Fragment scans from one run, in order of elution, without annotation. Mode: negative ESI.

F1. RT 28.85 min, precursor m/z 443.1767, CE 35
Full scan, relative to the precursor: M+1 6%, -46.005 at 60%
质荷比, 相对强度
137.0529, 0.08
154.9726, 0.04
157.0228, 0.05
160.9502, 0.03
174.9958, 0.05
251.2057, 0.05
300.2574, 0.02
311.1346, 0.02
355.1468, 0.02
379.2375, 0.06
397.1772, 0.19
398.9512, 0.02
407.0596, 0.03
425.2032, 1.00

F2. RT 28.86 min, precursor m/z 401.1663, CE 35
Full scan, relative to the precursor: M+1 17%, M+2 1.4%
质荷比, 相对强度
147.0396, 0.01
181.1228, 0.05
207.0891, 0.01
209.1260, 0.03
237.1092, 0.01
249.0778, 0.05
261.1041, 0.02
265.1927, 0.04
272.8499, 0.01
279.1707, 0.05
309.1777, 0.01
355.1329, 1.00
357.2306, 0.02
383.1307, 0.01

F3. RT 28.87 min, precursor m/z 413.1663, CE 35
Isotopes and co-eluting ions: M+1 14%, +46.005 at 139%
质荷比, 相对强度
125.0546, 0.02
161.1041, 0.12
233.0903, 0.04
281.1732, 1.00
293.1992, 0.05
324.1765, 0.01
352.0757, 0.02
366.3398, 0.02
367.1549, 0.01
369.1979, 0.04
395.2622, 0.03

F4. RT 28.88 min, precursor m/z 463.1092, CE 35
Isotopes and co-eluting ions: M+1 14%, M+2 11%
质荷比, 相对强度
149.9976, 0.03
167.0588, 0.08
167.9960, 0.15
169.0433, 0.07
179.0596, 0.05
223.1030, 0.03
287.1065, 0.12
301.1152, 0.33
313.1753, 0.07
331.0994, 1.00
343.0770, 0.03
417.0168, 0.12
419.2654, 0.07
445.1575, 0.56

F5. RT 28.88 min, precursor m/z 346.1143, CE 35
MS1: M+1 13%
质荷比, 相对强度
165.9849, 1.00
182.0495, 0.26
184.0958, 0.02
226.0192, 0.07
328.1452, 0.15

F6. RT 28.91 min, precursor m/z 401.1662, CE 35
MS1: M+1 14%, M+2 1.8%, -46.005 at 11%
质荷比, 相对强度
128.9869, 0.02
147.0499, 0.02
181.1133, 0.07
209.0870, 0.06
237.1125, 0.03
249.1455, 0.06
265.1588, 0.05
279.1904, 0.05
309.0906, 0.02
324.9069, 0.02
339.0861, 0.02
355.1823, 1.00
357.0719, 0.03
383.0791, 0.04

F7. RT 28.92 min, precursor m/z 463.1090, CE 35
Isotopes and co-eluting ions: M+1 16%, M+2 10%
质荷比, 相对强度
167.1035, 0.08
168.0118, 0.15
169.0609, 0.07
179.0132, 0.05
223.0498, 0.03
269.1097, 0.06
287.0627, 0.12
301.0434, 0.17
313.1709, 0.08
331.0604, 1.00
343.1508, 0.04
417.0848, 0.10
419.1792, 0.07
445.0854, 0.59

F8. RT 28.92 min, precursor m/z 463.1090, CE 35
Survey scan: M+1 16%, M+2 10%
质荷比, 相对强度
166.9560, 0.03
167.9785, 0.08
287.2723, 0.03
301.1259, 0.04
313.2433, 0.03
331.1467, 0.34
332.1468, 0.08
340.1438, 0.06
342.0922, 0.04
358.2350, 0.07
392.1787, 1.00
414.1910, 0.04
445.1456, 0.15
446.1623, 0.08

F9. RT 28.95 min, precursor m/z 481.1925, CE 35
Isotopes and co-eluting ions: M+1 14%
质荷比, 相对强度
257.2960, 0.10
318.9504, 0.09
359.2681, 0.14
361.1936, 1.00
363.2019, 0.96
377.1353, 0.06
391.0981, 0.21
394.2751, 0.07
432.9485, 0.07
434.9649, 0.19
437.2002, 0.18
439.2929, 0.07
462.7898, 0.17
463.4031, 0.12

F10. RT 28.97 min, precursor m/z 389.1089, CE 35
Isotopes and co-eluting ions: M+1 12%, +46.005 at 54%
质荷比, 相对强度
164.0184, 0.02
179.0846, 0.03
197.0580, 0.33
227.0540, 1.00
359.1257, 0.38

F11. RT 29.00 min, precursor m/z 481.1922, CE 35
质荷比, 相对强度
179.0832, 0.05
239.0748, 0.04
257.2469, 0.04
361.1619, 0.70
363.2240, 1.00
371.1154, 0.27
373.1731, 0.04
391.2762, 0.17
395.2567, 0.06
415.3454, 0.07
421.3738, 0.13
435.0313, 0.19
438.8687, 0.05
463.2085, 0.23

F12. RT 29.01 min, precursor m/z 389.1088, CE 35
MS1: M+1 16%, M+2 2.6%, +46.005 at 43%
质荷比, 相对强度
164.0838, 0.02
179.0852, 0.03
197.0918, 0.36
227.0317, 1.00
359.2079, 0.45

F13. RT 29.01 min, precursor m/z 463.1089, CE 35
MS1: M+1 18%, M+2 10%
质荷比, 相对强度
167.0188, 0.03
168.0225, 0.05
169.0193, 0.03
287.1852, 0.04
313.1123, 0.02
331.0885, 0.32
332.2314, 0.07
340.1557, 0.10
342.1656, 0.03
358.0587, 0.07
392.2037, 1.00
414.0840, 0.04
445.2041, 0.16
446.2827, 0.06

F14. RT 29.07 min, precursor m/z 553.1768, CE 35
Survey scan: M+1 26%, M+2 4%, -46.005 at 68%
质荷比, 相对强度
391.2393, 0.08
392.3288, 0.05
406.0901, 0.04
455.2772, 0.10
465.4634, 0.05
478.3412, 0.06
493.3715, 0.07
504.2481, 0.08
507.0507, 1.00
508.1492, 0.49
509.2413, 0.98
534.1263, 0.33
535.1584, 0.20
544.0317, 0.06

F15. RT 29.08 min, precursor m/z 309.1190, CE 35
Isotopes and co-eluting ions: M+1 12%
质荷比, 相对强度
89.1213, 0.19
100.9875, 0.81
113.0451, 0.92
119.0652, 1.00
129.0354, 0.43
130.9349, 0.21
143.1493, 0.43
146.1010, 0.31
147.0501, 0.39
178.9276, 0.23
217.1519, 0.26
245.1514, 0.21
263.0385, 0.46
291.2254, 0.30

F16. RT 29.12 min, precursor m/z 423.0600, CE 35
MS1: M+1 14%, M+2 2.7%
质荷比, 相对强度
118.9422, 0.04
135.0390, 0.02
162.9511, 0.02
181.0523, 0.05
199.0030, 0.86
215.0641, 0.31
243.0017, 0.14
259.0147, 0.02
261.0487, 1.00
303.1696, 0.01
343.1997, 0.11
379.1004, 0.03

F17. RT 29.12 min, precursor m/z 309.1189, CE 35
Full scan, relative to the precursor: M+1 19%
质荷比, 相对强度
100.9388, 0.68
112.9798, 0.92
118.9988, 1.00
124.9738, 0.14
128.9353, 0.39
130.9632, 0.23
143.0640, 0.40
147.0442, 0.30
160.9411, 0.23
178.9793, 0.25
217.2655, 0.26
245.2195, 0.15
263.0793, 0.27
265.1190, 0.16

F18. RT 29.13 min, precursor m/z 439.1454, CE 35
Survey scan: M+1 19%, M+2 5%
质荷比, 相对强度
156.8604, 0.18
161.0979, 0.09
175.0786, 0.21
263.1527, 0.31
351.0916, 0.10
377.1750, 0.15
379.0987, 0.36
381.1701, 0.04
391.1693, 0.04
393.0598, 0.08
395.2587, 0.09
396.9424, 0.06
403.2151, 0.08
421.2146, 1.00

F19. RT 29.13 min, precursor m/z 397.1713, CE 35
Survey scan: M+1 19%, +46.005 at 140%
质荷比, 相对强度
125.0096, 0.02
131.0557, 0.02
142.9575, 0.01
149.0352, 0.04
158.9821, 0.04
160.9926, 0.19
191.0938, 0.25
233.1049, 0.02
265.1046, 1.00
293.1569, 0.05
311.1446, 0.04
351.2433, 0.04
353.0647, 0.07
379.2122, 0.03

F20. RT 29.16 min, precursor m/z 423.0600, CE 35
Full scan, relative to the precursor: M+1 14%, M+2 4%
质荷比, 相对强度
118.9974, 0.03
134.9854, 0.01
163.0203, 0.02
181.0774, 0.06
199.0103, 0.95
214.9402, 0.36
243.0207, 0.13
261.0595, 1.00
303.1345, 0.01
343.2466, 0.16
377.2578, 0.01
379.0249, 0.03
405.2622, 0.01

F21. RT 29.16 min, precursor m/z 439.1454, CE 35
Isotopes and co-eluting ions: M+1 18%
质荷比, 相对强度
143.1540, 0.04
152.9697, 0.04
156.9810, 0.15
161.1379, 0.14
174.9562, 0.29
263.0824, 0.52
303.0847, 0.04
308.8688, 0.04
321.1864, 0.07
377.2862, 0.16
379.1407, 0.57
397.1137, 0.14
403.0714, 0.07
421.2126, 1.00

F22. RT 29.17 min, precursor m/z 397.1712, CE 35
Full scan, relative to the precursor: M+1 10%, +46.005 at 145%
质荷比, 相对强度
124.9615, 0.02
130.9888, 0.02
143.0179, 0.01
149.1413, 0.03
161.0311, 0.19
191.0478, 0.15
233.1635, 0.05
235.2615, 0.01
265.1714, 1.00
293.0474, 0.04
310.9627, 0.02
351.1597, 0.04
352.9767, 0.05
379.1017, 0.03

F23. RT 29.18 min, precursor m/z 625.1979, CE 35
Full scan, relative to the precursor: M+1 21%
质荷比, 相对强度
383.2006, 0.08
449.1152, 0.02
459.1730, 0.01
462.9294, 0.04
489.1765, 0.05
507.1597, 0.83
537.2759, 0.01
541.3024, 0.02
565.4313, 0.01
575.9511, 0.01
579.0167, 0.02
581.3326, 1.00
607.4944, 0.01

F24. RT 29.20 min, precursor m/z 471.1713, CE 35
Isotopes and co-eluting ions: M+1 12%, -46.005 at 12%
质荷比, 相对强度
290.8923, 0.02
322.1583, 0.02
324.1728, 0.01
333.1636, 0.02
342.3015, 0.02
343.2270, 0.08
353.1598, 1.00
369.9105, 0.02
399.3173, 0.02
411.1586, 0.04
425.0804, 0.08
427.2291, 0.03
440.9431, 0.02
453.3091, 0.03

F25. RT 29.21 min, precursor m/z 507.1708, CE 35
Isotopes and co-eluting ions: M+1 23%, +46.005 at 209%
质荷比, 相对强度
233.1285, 0.04
267.1678, 0.01
271.9869, 0.03
293.1208, 0.61
409.1566, 0.01
417.3001, 0.01
418.8247, 0.01
459.1467, 1.00
461.1741, 0.10
462.9449, 0.01
469.3571, 0.01
470.6914, 0.03
471.2960, 0.09
489.1854, 0.85

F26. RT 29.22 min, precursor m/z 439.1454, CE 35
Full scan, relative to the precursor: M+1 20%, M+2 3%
质荷比, 相对强度
175.0262, 0.03
232.9980, 0.03
279.0946, 0.24
309.1443, 0.08
311.3216, 0.17
313.1180, 0.07
339.0982, 0.08
351.1074, 0.05
353.2946, 0.07
381.1736, 0.13
395.1305, 1.00
397.0399, 0.07
399.3918, 0.04
423.1757, 0.19

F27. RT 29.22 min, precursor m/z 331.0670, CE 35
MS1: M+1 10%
质荷比, 相对强度
124.9167, 0.15
149.9539, 0.05
151.0519, 0.03
154.0684, 0.02
167.8407, 0.65
169.0085, 0.46
179.0739, 0.02
181.0264, 0.03
211.0405, 0.05
269.0085, 0.03
270.9910, 0.02
285.2159, 0.03
287.1293, 0.02
313.0927, 1.00

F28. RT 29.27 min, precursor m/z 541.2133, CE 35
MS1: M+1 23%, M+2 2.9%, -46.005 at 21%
质荷比, 相对强度
175.0849, 0.05
221.1260, 0.04
361.1865, 0.10
365.0684, 0.04
379.3451, 0.29
421.1512, 0.08
423.0002, 0.08
481.0524, 0.02
488.7247, 0.04
495.1833, 1.00
497.1926, 0.21
511.3465, 0.05
521.5914, 0.03
523.1880, 0.25

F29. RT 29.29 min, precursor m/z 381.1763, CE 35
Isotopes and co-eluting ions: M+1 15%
质荷比, 相对强度
160.9961, 0.01
241.1215, 0.18
335.2844, 1.00
337.3246, 0.02
363.1516, 0.05

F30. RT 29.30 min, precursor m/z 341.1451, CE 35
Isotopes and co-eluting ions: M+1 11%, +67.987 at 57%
质荷比, 相对强度
113.0270, 0.07
118.9400, 0.09
130.8688, 0.03
135.0618, 0.43
139.9887, 0.06
143.0644, 0.10
161.0413, 0.14
179.0194, 0.46
217.1126, 0.05
226.1924, 0.10
239.1134, 0.04
295.2484, 1.00
297.1181, 0.04
323.2869, 0.05

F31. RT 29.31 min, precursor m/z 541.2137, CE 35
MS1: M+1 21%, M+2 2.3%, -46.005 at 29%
质荷比, 相对强度
199.0128, 0.02
360.6806, 0.04
361.4293, 0.01
379.0754, 0.05
421.1075, 0.03
423.2876, 0.04
463.2142, 0.02
479.4188, 0.01
481.3104, 0.02
495.2886, 1.00
497.2258, 0.09
511.1607, 0.02
519.6508, 0.03
523.3609, 0.10

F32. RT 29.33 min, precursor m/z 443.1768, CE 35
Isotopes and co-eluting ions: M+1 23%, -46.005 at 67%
质荷比, 相对强度
156.9744, 0.02
251.1237, 0.04
263.2124, 0.11
264.0718, 0.05
276.9919, 0.03
281.1121, 0.05
321.3485, 0.02
356.1451, 0.06
363.1629, 0.03
397.1416, 1.00
399.3112, 0.04
399.9649, 0.04
407.3585, 0.03
425.2039, 0.50

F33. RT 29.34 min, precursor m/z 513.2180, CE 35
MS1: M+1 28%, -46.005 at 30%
质荷比, 相对强度
171.2170, 0.01
189.1426, 0.03
291.2543, 0.02
310.9562, 0.01
333.1958, 0.02
341.1513, 0.18
351.1060, 0.12
393.1953, 0.03
395.2587, 0.11
423.3834, 0.02
453.2040, 0.05
467.2387, 1.00
477.3271, 0.01
495.2751, 0.03

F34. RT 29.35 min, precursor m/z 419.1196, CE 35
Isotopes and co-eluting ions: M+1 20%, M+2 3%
质荷比, 相对强度
175.0466, 0.15
213.0909, 0.22
216.9907, 0.18
239.1349, 0.18
255.0165, 0.20
301.1875, 0.32
315.0679, 0.15
351.2737, 0.26
357.2811, 0.15
358.8276, 0.12
373.0341, 0.50
375.0470, 1.00
387.4034, 0.16
401.2245, 0.31

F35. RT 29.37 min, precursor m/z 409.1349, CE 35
质荷比, 相对强度
156.9810, 0.03
160.8669, 0.03
165.0702, 0.02
175.0107, 0.07
179.0238, 0.02
233.0867, 0.10
291.0160, 0.02
335.1714, 0.01
347.2028, 0.05
349.1973, 0.11
361.2413, 0.04
363.1331, 1.00
373.2710, 0.01
391.1239, 0.21

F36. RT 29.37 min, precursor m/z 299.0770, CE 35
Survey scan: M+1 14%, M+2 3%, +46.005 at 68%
质荷比, 相对强度
92.9201, 0.02
121.9271, 0.01
136.9526, 1.00
180.9641, 0.02
209.0587, 0.02
227.1073, 0.01
237.0356, 0.10
253.0599, 0.02
255.0089, 0.04
281.0778, 0.08
283.3272, 0.12
284.0269, 0.90

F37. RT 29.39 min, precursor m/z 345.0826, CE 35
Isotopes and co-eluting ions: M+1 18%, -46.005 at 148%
质荷比, 相对强度
113.1194, 0.01
137.0778, 0.03
147.0822, 0.02
161.0121, 0.04
165.1288, 0.08
182.0718, 0.01
183.0506, 0.18
228.0638, 0.02
229.1174, 0.03
299.1505, 1.00
300.2860, 0.03
301.0816, 0.04
302.0735, 0.06
326.2387, 0.02

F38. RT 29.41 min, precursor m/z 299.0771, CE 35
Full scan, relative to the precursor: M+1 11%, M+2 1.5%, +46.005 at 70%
质荷比, 相对强度
93.0020, 0.02
132.0130, 0.01
136.9196, 1.00
181.1596, 0.02
184.0778, 0.02
208.7926, 0.02
212.8709, 0.02
227.0261, 0.01
237.0956, 0.05
253.0882, 0.04
255.1479, 0.09
280.9991, 0.07
283.1581, 0.07
284.1517, 0.78

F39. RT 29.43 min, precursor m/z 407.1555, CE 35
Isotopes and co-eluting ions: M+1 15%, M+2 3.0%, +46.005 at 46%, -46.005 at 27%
质荷比, 相对强度
129.0214, 0.04
145.1827, 0.05
178.9265, 0.06
245.0776, 0.08
275.2572, 0.09
282.7826, 0.04
309.1849, 0.21
319.1463, 0.15
323.3132, 0.08
343.3895, 0.05
361.2769, 1.00
363.0313, 0.19
368.7233, 0.09
389.0078, 0.06

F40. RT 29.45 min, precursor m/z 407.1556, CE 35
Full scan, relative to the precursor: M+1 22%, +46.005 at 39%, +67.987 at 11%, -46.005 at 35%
质荷比, 相对强度
161.9169, 0.05
179.0374, 0.14
245.1338, 0.06
253.2532, 0.03
268.7902, 0.04
309.3470, 0.07
319.1635, 0.07
325.1295, 0.03
335.2124, 0.03
343.2382, 0.05
361.1861, 1.00
363.1577, 0.04
388.4668, 0.09
389.3096, 0.13

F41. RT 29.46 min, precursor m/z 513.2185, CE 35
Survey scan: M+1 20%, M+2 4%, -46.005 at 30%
质荷比, 相对强度
164.0037, 0.02
189.1988, 0.03
291.1483, 0.03
337.2708, 0.03
341.1036, 0.17
351.1501, 0.14
395.2299, 0.08
453.2521, 0.02
465.1867, 0.02
467.2538, 1.00
495.2655, 0.05

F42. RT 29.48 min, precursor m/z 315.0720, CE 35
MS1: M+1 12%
质荷比, 相对强度
109.0072, 0.03
152.9424, 1.00
271.2254, 0.01
297.1625, 0.01

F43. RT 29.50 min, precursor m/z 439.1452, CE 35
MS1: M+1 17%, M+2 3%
质荷比, 相对强度
149.0760, 0.03
161.1573, 0.04
265.3003, 0.05
279.2022, 0.14
297.0474, 0.04
309.2328, 0.14
325.3345, 0.10
351.4114, 0.04
381.3614, 0.09
395.2387, 1.00
397.0361, 0.16
398.4124, 0.03
405.2405, 0.09
423.2738, 0.10

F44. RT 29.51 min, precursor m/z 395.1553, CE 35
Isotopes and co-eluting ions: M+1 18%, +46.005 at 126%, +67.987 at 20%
质荷比, 相对强度
113.0916, 0.02
124.9458, 0.05
131.0852, 0.02
148.9229, 0.07
160.9940, 0.18
191.0734, 0.02
233.1125, 0.09
263.1316, 1.00
293.1135, 0.15
347.1598, 0.09
349.1411, 0.05
359.2397, 0.02
376.4051, 0.03
377.1990, 0.06

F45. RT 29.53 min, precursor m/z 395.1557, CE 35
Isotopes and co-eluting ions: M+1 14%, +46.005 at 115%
质荷比, 相对强度
113.1020, 0.02
125.0160, 0.03
131.0068, 0.03
148.9946, 0.08
161.0217, 0.16
191.0453, 0.05
215.1338, 0.04
233.1736, 0.18
263.1614, 1.00
293.0362, 0.11
347.1472, 0.05
349.0417, 0.03
351.0125, 0.03
377.2846, 0.05

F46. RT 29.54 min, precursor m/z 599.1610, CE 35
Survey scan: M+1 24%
质荷比, 相对强度
269.2644, 0.01
271.1751, 0.06
299.1680, 1.00
301.1511, 0.18
360.3188, 0.01
391.2293, 0.03
434.2258, 0.03
437.1252, 0.02
456.2538, 0.01
553.0729, 0.08
555.4360, 0.04
561.3495, 0.02
580.7964, 0.11
582.0340, 0.04

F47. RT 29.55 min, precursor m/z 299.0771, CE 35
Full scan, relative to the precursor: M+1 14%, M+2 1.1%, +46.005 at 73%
质荷比, 相对强度
136.9234, 0.52
138.0344, 1.00
145.1927, 0.08
184.0266, 0.15
185.0582, 0.11
213.0905, 0.09
238.1801, 0.06
240.1043, 0.11
256.0018, 0.14
270.1278, 0.19
281.2067, 0.16
282.1377, 0.16
284.1050, 0.17
285.1902, 0.79

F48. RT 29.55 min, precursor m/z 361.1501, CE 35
质荷比, 相对强度
112.8681, 0.03
118.9828, 0.02
152.9890, 0.02
159.1607, 0.02
161.0214, 0.08
169.1430, 0.10
179.0297, 0.05
181.1814, 0.04
198.8865, 0.05
207.1490, 0.03
251.0642, 0.03
253.2067, 0.10
271.2916, 0.05
343.2004, 1.00

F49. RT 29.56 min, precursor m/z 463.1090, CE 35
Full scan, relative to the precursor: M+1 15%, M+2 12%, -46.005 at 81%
质荷比, 相对强度
149.9263, 0.04
151.0921, 0.06
167.0633, 0.11
168.0061, 0.25
169.1200, 0.08
179.0752, 0.04
269.2004, 0.04
283.1535, 0.06
287.1731, 0.08
313.1318, 0.07
331.1457, 1.00
343.2000, 0.04
419.2407, 0.05
445.2526, 0.67

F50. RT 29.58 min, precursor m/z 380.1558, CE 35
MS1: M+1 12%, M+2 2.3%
质荷比, 相对强度
146.0065, 0.56
161.0989, 0.02
200.0235, 0.03
218.1299, 0.05
260.1095, 0.01
263.1636, 0.04
290.0964, 0.12
308.2460, 0.75
362.1547, 1.00

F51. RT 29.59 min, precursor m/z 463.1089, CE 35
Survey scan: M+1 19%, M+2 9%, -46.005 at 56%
质荷比, 相对强度
167.0056, 0.09
168.0343, 0.22
169.0600, 0.09
179.0605, 0.05
223.0818, 0.05
269.1544, 0.05
283.1290, 0.06
287.1647, 0.11
301.1339, 0.05
313.1423, 0.08
331.2000, 1.00
343.1673, 0.04
419.1801, 0.06
445.1767, 0.72

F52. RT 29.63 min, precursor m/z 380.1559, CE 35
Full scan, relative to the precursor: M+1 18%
质荷比, 相对强度
143.0382, 0.01
146.0522, 0.53
161.0207, 0.02
200.1744, 0.03
218.1384, 0.04
260.1780, 0.01
263.1603, 0.03
290.1049, 0.14
308.2513, 0.71
361.1314, 0.01
362.1716, 1.00

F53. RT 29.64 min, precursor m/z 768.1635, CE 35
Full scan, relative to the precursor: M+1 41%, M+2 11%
质荷比, 相对强度
407.1006, 0.05
467.2121, 0.25
573.2350, 0.07
605.1996, 0.19
639.1211, 0.32
672.1797, 0.07
684.1336, 0.07
690.2455, 0.11
698.2328, 0.06
702.1320, 0.11
716.2300, 0.40
732.1545, 0.05
734.2113, 0.65
750.1768, 1.00

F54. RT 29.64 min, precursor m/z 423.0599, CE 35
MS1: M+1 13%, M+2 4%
质荷比, 相对强度
119.0511, 0.02
163.0421, 0.02
181.0413, 0.05
198.9877, 0.89
200.0573, 0.23
214.9816, 0.36
216.0055, 0.08
242.9614, 0.16
244.0002, 0.03
261.0484, 1.00
262.1221, 0.32
303.1429, 0.02
343.1182, 0.11
344.2045, 0.08

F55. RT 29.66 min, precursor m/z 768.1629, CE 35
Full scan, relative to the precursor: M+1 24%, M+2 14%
质荷比, 相对强度
467.3499, 0.16
536.0629, 0.06
573.1677, 0.06
605.1178, 0.16
639.1827, 0.23
672.2824, 0.06
684.2063, 0.06
690.3181, 0.08
698.1938, 0.06
702.2956, 0.12
716.1167, 0.42
732.1934, 0.07
734.2228, 0.59
750.1279, 1.00

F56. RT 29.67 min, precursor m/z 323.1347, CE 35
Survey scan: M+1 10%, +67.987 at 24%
质荷比, 相对强度
101.0323, 0.36
112.9394, 0.51
119.0278, 0.41
124.8928, 0.07
130.9136, 0.15
143.0616, 1.00
148.9684, 0.06
161.0205, 0.66
178.8658, 0.49
203.1031, 0.04
243.1069, 0.04
263.1702, 0.12
295.0384, 0.07
305.3306, 0.15

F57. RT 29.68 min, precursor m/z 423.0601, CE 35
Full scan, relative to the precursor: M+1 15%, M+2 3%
质荷比, 相对强度
119.0663, 0.03
181.0775, 0.05
198.9954, 0.97
200.0682, 0.18
214.9845, 0.31
215.9889, 0.07
240.9376, 0.02
242.9239, 0.17
243.9588, 0.03
260.9821, 1.00
262.0515, 0.23
343.0654, 0.10
344.1596, 0.04
379.0493, 0.02

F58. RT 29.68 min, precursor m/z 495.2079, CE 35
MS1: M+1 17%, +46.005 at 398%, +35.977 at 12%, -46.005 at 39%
质荷比, 相对强度
143.1044, 0.27
149.0265, 0.38
161.0645, 0.23
191.1266, 0.41
220.9098, 0.38
293.2983, 0.79
311.0755, 0.91
333.1257, 0.37
363.2444, 0.41
366.9229, 0.48
379.2417, 0.91
449.0982, 1.00
457.3130, 0.27
477.1189, 0.83

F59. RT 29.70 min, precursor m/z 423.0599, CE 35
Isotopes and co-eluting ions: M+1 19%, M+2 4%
质荷比, 相对强度
119.0778, 0.03
134.9908, 0.01
162.9611, 0.02
181.0916, 0.07
199.0956, 0.92
215.0946, 0.32
243.0612, 0.14
259.0927, 0.01
261.0347, 1.00
303.1697, 0.02
343.1770, 0.11
377.1129, 0.01
379.1750, 0.02
405.3102, 0.02

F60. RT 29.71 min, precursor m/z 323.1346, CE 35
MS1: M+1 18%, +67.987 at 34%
质荷比, 相对强度
100.9944, 0.22
112.9266, 0.36
115.0347, 0.07
125.0397, 0.06
130.9279, 0.19
143.0119, 1.00
148.9074, 0.06
159.0268, 0.07
161.0246, 0.82
178.9901, 0.37
263.0926, 0.11
277.1041, 0.08
304.1684, 0.05
305.1233, 0.28

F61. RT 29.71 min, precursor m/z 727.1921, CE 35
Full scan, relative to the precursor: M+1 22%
质荷比, 相对强度
303.1425, 0.05
321.0275, 0.04
380.2431, 0.02
387.0651, 0.08
405.1178, 0.04
427.3030, 0.20
433.2061, 0.02
519.1235, 0.03
521.4100, 0.04
539.0798, 0.02
562.0651, 0.02
623.2885, 0.09
667.2482, 1.00
709.2136, 0.97

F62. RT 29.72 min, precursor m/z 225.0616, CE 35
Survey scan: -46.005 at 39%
质荷比, 相对强度
111.1522, 0.02
135.1233, 0.08
137.0174, 0.42
152.9390, 0.04
160.9128, 0.02
162.9841, 0.03
165.0797, 0.02
179.0201, 1.00
181.0048, 0.16
195.0183, 0.02
196.9725, 0.03
207.0823, 0.25
208.9853, 0.05
209.9599, 0.02

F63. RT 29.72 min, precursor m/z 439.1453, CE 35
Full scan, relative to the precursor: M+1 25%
质荷比, 相对强度
160.9635, 0.39
175.0038, 0.95
263.1041, 1.00
277.1531, 0.36
293.0498, 0.38
300.9935, 0.29
307.3829, 0.44
333.1410, 0.31
377.0965, 0.37
379.3250, 0.89
395.1237, 0.51
403.8318, 0.35
420.1646, 0.29
421.1659, 0.97

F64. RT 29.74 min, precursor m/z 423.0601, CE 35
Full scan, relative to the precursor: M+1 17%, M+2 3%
质荷比, 相对强度
118.9766, 0.03
135.0344, 0.01
162.9881, 0.03
181.1346, 0.05
199.0084, 0.88
214.9806, 0.32
240.9854, 0.02
242.9729, 0.15
261.0390, 1.00
303.0370, 0.01
343.1645, 0.13
376.9815, 0.01
379.1480, 0.02
405.2301, 0.02

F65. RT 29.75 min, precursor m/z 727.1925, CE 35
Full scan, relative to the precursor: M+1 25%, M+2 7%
质荷比, 相对强度
303.0349, 0.04
321.0925, 0.05
386.9659, 0.06
405.1243, 0.03
427.2614, 0.09
433.2708, 0.04
449.2862, 0.02
521.2758, 0.03
563.2868, 0.03
623.1743, 0.10
639.4638, 0.01
667.1928, 0.75
681.0061, 0.02
709.1050, 1.00

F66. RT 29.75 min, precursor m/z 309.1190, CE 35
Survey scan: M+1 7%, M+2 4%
质荷比, 相对强度
101.0568, 0.09
112.9773, 0.23
119.0213, 0.14
128.1132, 0.19
143.0250, 0.15
145.0116, 0.86
146.1087, 0.22
178.7926, 0.10
181.0693, 0.16
217.1406, 0.13
263.1779, 1.00
265.0184, 0.13
280.9254, 0.09
291.2183, 0.19

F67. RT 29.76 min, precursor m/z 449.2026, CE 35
质荷比, 相对强度
143.0445, 0.05
161.0300, 0.05
287.1136, 0.13
312.1200, 0.11
317.1310, 0.86
331.2778, 0.09
351.1970, 0.05
359.1902, 0.05
361.0370, 1.00
403.0295, 0.36
405.1223, 0.29
406.4339, 0.05
421.1476, 0.12
431.1121, 0.33

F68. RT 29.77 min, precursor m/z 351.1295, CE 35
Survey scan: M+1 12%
质荷比, 相对强度
127.1629, 0.04
129.1134, 0.07
160.9925, 0.03
164.0289, 0.04
171.0170, 0.16
179.1053, 0.05
189.1283, 1.00
231.1003, 0.05
261.1328, 0.18
291.0615, 0.51
303.1010, 0.06
305.0803, 0.09
307.1549, 0.06
333.0709, 0.08

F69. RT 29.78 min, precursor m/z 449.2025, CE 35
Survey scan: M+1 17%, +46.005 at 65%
质荷比, 相对强度
142.9338, 0.04
160.9912, 0.04
178.8693, 0.21
287.2712, 0.04
301.2350, 0.04
317.1388, 0.60
334.2388, 0.09
361.2045, 1.00
376.0693, 0.04
389.2518, 0.04
403.0391, 0.15
404.1953, 0.07
405.1196, 0.18
431.1873, 0.31

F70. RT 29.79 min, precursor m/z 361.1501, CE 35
质荷比, 相对强度
113.0247, 0.02
143.0699, 0.03
152.9503, 0.04
161.0849, 0.11
169.0512, 0.12
178.9790, 0.09
181.1411, 0.11
199.0899, 0.07
232.0721, 0.02
253.1547, 0.19
271.1513, 0.05
314.9556, 0.09
317.3005, 0.03
343.1531, 1.00

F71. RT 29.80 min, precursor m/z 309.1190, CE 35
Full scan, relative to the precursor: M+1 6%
质荷比, 相对强度
101.0584, 0.11
113.0317, 0.12
119.0921, 0.10
127.9913, 0.15
142.9566, 0.09
145.0359, 0.78
146.0894, 0.21
178.9791, 0.07
181.1316, 0.13
217.2287, 0.07
243.1309, 0.09
263.0423, 1.00
265.0168, 0.07
291.2185, 0.07

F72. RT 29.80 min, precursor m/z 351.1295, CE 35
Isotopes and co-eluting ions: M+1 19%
质荷比, 相对强度
127.0913, 0.06
142.9150, 0.02
171.0204, 0.14
178.9865, 0.06
189.0697, 1.00
231.0671, 0.06
261.1720, 0.25
291.1463, 0.52
303.0904, 0.02
305.1110, 0.07
307.0297, 0.06
322.8087, 0.02
333.2296, 0.04
334.0997, 0.03

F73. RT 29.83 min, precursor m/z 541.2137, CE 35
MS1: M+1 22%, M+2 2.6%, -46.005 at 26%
质荷比, 相对强度
174.9653, 0.02
199.0907, 0.02
235.1702, 0.01
337.2617, 0.02
376.2381, 0.03
379.2755, 0.02
405.0226, 0.02
449.2433, 0.01
457.4770, 0.01
495.2124, 1.00
497.2602, 0.04
499.2955, 0.02
523.2326, 0.09
524.1167, 0.05

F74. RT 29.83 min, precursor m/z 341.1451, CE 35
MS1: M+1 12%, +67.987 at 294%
质荷比, 相对强度
101.0624, 0.03
113.0166, 0.04
118.9457, 0.02
131.0772, 0.02
134.9506, 0.34
143.0659, 0.05
179.0356, 0.56
249.0054, 0.03
262.9767, 0.01
279.0969, 0.02
295.1042, 1.00
297.1865, 0.01
323.0728, 0.04

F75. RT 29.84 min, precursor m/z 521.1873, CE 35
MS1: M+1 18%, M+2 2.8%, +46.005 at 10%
质荷比, 相对强度
173.0582, 0.09
175.0847, 0.13
193.0097, 0.31
214.8011, 0.08
235.0614, 0.09
335.1511, 0.09
337.1058, 0.09
359.2859, 0.17
403.2145, 0.13
435.1880, 0.06
445.1780, 0.09
461.1610, 0.32
485.2304, 0.15
503.2379, 1.00

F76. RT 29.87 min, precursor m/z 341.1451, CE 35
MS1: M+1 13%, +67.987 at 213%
质荷比, 相对强度
100.9843, 0.02
106.9990, 0.02
112.9325, 0.05
119.0401, 0.03
135.0611, 0.41
143.0616, 0.05
160.9446, 0.07
177.0318, 0.02
179.0160, 0.62
221.0100, 0.02
249.0719, 0.02
295.2440, 1.00
296.8700, 0.02
323.1077, 0.05

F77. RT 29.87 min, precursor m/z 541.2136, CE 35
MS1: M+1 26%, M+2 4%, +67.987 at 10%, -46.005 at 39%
质荷比, 相对强度
174.8543, 0.05
375.9365, 0.05
378.3162, 0.02
379.2756, 0.09
403.3748, 0.02
451.2559, 0.03
455.3286, 0.05
465.4788, 0.02
477.3168, 0.03
495.2869, 1.00
497.2759, 0.12
508.8499, 0.03
523.3599, 0.19
524.3498, 0.06

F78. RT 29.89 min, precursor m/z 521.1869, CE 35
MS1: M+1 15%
质荷比, 相对强度
157.0166, 0.20
173.0072, 0.14
174.9827, 0.28
193.0063, 0.35
235.1188, 0.24
335.2465, 0.15
355.0580, 0.13
403.2120, 0.08
411.0006, 0.09
461.0897, 0.40
475.2303, 0.09
485.1652, 0.14
502.6081, 0.16
503.2656, 1.00

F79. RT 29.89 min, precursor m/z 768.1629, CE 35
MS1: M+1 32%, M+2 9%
质荷比, 相对强度
605.1250, 0.17
606.3092, 0.21
639.1137, 0.14
640.1936, 0.33
673.1885, 0.09
691.1725, 0.08
703.2940, 0.10
716.4886, 0.19
717.2773, 0.40
733.1175, 0.09
734.2155, 0.24
735.1939, 0.69
750.3565, 0.47
751.2151, 1.00

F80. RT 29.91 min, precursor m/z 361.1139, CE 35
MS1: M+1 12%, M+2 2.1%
质荷比, 相对强度
118.8477, 0.03
143.1429, 0.04
151.1307, 0.03
153.0497, 0.07
159.0494, 0.03
161.0291, 0.13
169.1246, 0.11
179.0542, 0.09
181.1520, 0.06
199.0088, 0.07
253.1407, 0.24
314.7708, 0.19
317.1708, 0.04
343.2155, 1.00

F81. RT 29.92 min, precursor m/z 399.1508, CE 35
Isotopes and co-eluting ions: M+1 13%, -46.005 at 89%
质荷比, 相对强度
127.8299, 0.03
234.1144, 0.02
237.0290, 0.23
279.0034, 0.05
280.8793, 0.02
283.2521, 0.21
331.2617, 0.02
339.7587, 0.03
353.0529, 1.00
355.1514, 0.18
357.3664, 0.02
361.1684, 0.06
368.9712, 0.03
381.1699, 0.13

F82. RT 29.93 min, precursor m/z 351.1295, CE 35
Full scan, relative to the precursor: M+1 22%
质荷比, 相对强度
113.0342, 0.01
149.0573, 0.01
159.0439, 0.01
161.0122, 0.08
189.0691, 0.01
190.9808, 0.01
221.1731, 1.00
261.9640, 0.04
293.1726, 0.01
309.1711, 0.01
335.1677, 0.01

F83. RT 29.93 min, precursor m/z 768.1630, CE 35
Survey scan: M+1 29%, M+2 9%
质荷比, 相对强度
537.1407, 0.08
605.5268, 0.14
606.3353, 0.13
639.2993, 0.18
640.1743, 0.20
685.1713, 0.10
703.2722, 0.15
716.3196, 0.13
717.1129, 0.39
733.1693, 0.08
734.2624, 0.21
735.2531, 0.67
750.3057, 0.34
751.1448, 1.00

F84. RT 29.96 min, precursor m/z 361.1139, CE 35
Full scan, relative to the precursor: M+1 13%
质荷比, 相对强度
119.0044, 0.04
142.9108, 0.03
153.0625, 0.22
160.9762, 0.17
167.1834, 0.02
169.0535, 0.07
178.8489, 0.07
181.1286, 0.12
206.9679, 0.06
253.0943, 0.15
271.1432, 0.03
314.8742, 0.50
317.2682, 0.07
343.2011, 1.00

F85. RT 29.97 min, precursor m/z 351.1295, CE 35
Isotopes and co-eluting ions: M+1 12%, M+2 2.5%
质荷比, 相对强度
112.8706, 0.01
160.9514, 0.10
191.1207, 0.02
221.0773, 1.00
233.1243, 0.02
262.0930, 0.03
293.0899, 0.03
309.1158, 0.02
335.1772, 0.02

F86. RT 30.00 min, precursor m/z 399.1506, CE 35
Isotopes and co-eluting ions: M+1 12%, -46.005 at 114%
质荷比, 相对强度
193.0570, 0.04
219.0569, 0.06
221.1904, 0.03
236.1498, 0.08
237.0407, 0.08
261.0367, 0.02
277.0734, 0.03
283.0715, 0.03
308.9743, 0.03
339.2593, 0.04
353.1549, 1.00
355.0525, 0.21
363.1379, 0.02
381.2563, 0.08

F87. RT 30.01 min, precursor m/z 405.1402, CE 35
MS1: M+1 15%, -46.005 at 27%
质荷比, 相对强度
245.1174, 0.11
253.1190, 0.09
273.2094, 0.08
275.2046, 0.07
306.9778, 0.07
309.2706, 0.27
315.2657, 0.11
323.1765, 0.44
327.2365, 0.07
345.3723, 0.10
347.2548, 0.07
361.1581, 1.00
363.1463, 0.12
389.2331, 0.27

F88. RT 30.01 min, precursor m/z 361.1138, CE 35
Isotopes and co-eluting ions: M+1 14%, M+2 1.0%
质荷比, 相对强度
119.0231, 0.02
135.1207, 0.02
138.1253, 0.02
182.1438, 0.02
200.0780, 0.53
218.2638, 0.03
290.2107, 0.04
299.2777, 0.02
316.1374, 0.03
332.1830, 0.06
343.2259, 0.04
344.2819, 1.00
345.4033, 0.04
347.2209, 0.02

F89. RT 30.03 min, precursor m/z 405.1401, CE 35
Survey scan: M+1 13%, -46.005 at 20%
质荷比, 相对强度
162.8546, 0.04
178.8347, 0.06
183.0512, 0.06
185.0495, 0.04
225.2511, 0.08
243.1526, 0.16
251.1072, 0.04
315.0386, 0.04
317.1083, 0.05
343.2884, 0.03
345.2306, 0.16
359.1628, 1.00
361.0965, 0.06
387.0744, 0.08

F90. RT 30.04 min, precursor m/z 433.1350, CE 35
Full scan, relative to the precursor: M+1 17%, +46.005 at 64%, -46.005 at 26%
质荷比, 相对强度
124.0349, 0.03
139.0061, 0.13
159.0405, 0.02
160.9764, 0.30
179.0966, 0.02
181.1365, 0.02
223.1989, 0.04
301.0606, 1.00
304.1027, 0.04
306.1201, 0.14
307.1147, 0.04
387.0127, 0.03
414.1382, 0.02
415.0842, 0.03

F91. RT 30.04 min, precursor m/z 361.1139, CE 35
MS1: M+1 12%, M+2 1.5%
质荷比, 相对强度
154.0243, 0.06
162.1479, 0.05
182.1077, 0.29
195.8462, 0.05
199.1704, 0.05
200.0598, 0.83
216.1872, 0.07
233.2815, 0.13
242.2375, 0.06
247.1978, 0.07
275.1297, 0.09
288.1279, 0.07
344.2730, 1.00
350.9817, 0.05

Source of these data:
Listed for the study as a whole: Petroselinum crispum, blank sample
Instrument: LTQ-FT (Thermo Fisher Scientific)
Sample: organism: Petroselinum crispum; tissue: shoot; treatment: greenhouse grown; cultivar: Paramount
Title: LC-MS analysis of parsley
Accession: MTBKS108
